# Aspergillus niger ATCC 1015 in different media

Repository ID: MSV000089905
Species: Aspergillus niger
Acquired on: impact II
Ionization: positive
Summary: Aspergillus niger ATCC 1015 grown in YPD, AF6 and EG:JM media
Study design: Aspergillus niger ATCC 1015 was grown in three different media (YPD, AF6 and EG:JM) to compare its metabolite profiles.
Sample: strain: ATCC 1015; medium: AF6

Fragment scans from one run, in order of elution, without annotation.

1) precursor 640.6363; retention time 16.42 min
> 20 %	640.635
5–20 %	311.313 329.321 387.312 405.323 507.320 508.324 605.431 606.433
≤ 5 %	119.029 141.109 211.140 254.953 262.050 312.315 313.309 330.327 406.326 407.844 466.783 469.936 471.936 492.933 509.321 525.330 581.889 607.430 608.426

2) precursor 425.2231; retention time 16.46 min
> 20 %	141.954 149.019 156.939 173.992 184.015 195.116 248.855 266.170 282.278 285.899 295.025 308.143 310.157 313.113 338.190 343.196 345.178 347.190 357.206 358.211 363.084 382.166 405.174
5–20 %	249.858 279.095 279.839 311.160 372.794

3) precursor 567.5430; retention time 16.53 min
> 20 %	192.954 282.276 283.283 350.918 386.913 387.015 392.163 392.946 394.828 410.785 445.092 481.857 490.691 495.097 501.110 524.123
5–20 %	294.150 301.012 340.771 370.838 413.813 443.096 459.101 490.179 508.718 509.893 512.774 526.117

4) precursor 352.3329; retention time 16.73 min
> 20 %	127.089 136.924 151.927 159.908 163.106 165.159 171.111 172.930 181.128 183.937 187.045 193.958 200.866 201.861 210.129 211.140 214.975 224.991 227.197 241.832 252.831 260.769 262.869 268.846 280.133 287.086 336.193 337.213

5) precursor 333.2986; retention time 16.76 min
> 20 %	124.113 145.960 158.957 160.919 163.107 201.954 205.194 209.855 210.861 215.100 215.125 219.966 233.141 239.232 245.223 250.860 254.863 255.230 263.863 270.278 280.131 281.134 282.828 293.193 304.974 313.277 314.122 331.224

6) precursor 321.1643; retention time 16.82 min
> 20 %	131.925 141.952 149.018 156.133 177.987 197.150 208.940 232.910 236.831 238.832 242.798 279.091 285.243 285.275 289.200 307.206 318.240 319.178
5–20 %	112.043 179.924 230.950 265.252 269.138 275.886 279.868 283.829 303.292 319.194

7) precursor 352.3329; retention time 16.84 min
> 20 %	311.311 312.315 329.323 330.325
5–20 %	127.088 185.168 241.232 309.295
≤ 5 %	129.104 143.120 153.158 171.152 199.184 213.200 217.195 227.216 245.226 251.270 255.247 259.243 269.263 273.258 281.264 283.278 310.299 313.312 331.322 347.334

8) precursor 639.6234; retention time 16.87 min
> 20 %	639.631
5–20 %	311.312 329.324 507.317 605.430
≤ 5 %	149.042 174.989 211.142 256.090 285.235 312.314 330.325 371.316 385.332 386.901 388.164 389.306 406.322 467.944 476.096 495.666 509.314 510.323 525.326 582.094 586.042 606.426 607.440

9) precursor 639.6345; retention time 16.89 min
> 20 %	119.029 133.046 135.024 171.152 311.311 312.314 329.321 507.318
5–20 %	157.137 167.172 181.193 197.046 213.200 241.232 255.246 259.244 280.019 282.269 287.273 304.254 309.148 313.289 314.293 322.915 442.942 445.119 525.861 639.633

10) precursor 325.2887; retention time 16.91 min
> 20 %	149.020 173.994 176.115 188.855 197.958 200.835 200.866 201.043 202.047 206.857 215.022 215.866 235.836 244.921 260.807 270.280 279.091 280.095
5–20 %	133.920 144.917 167.913 186.963 190.844 208.961 213.856 214.800 234.857 287.023

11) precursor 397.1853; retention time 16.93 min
> 20 %	141.952 184.020 195.118 234.028 254.093 254.246 256.261 266.167 275.991 279.217 281.905 282.125 301.838 310.159 311.164 313.168 315.162 317.145 318.873 319.162 330.180 330.774 335.192 337.169 347.186 349.167 355.183 393.298

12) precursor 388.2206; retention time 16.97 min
> 20 %	149.019 167.029 311.167
5–20 %	129.050 147.060 147.076 150.021 198.908 211.138 213.849 225.041 241.178 279.158 289.050 303.035 309.018 309.938 310.163 328.815 329.178 336.198 344.193 345.178 346.164 348.956 349.833 352.841 369.976
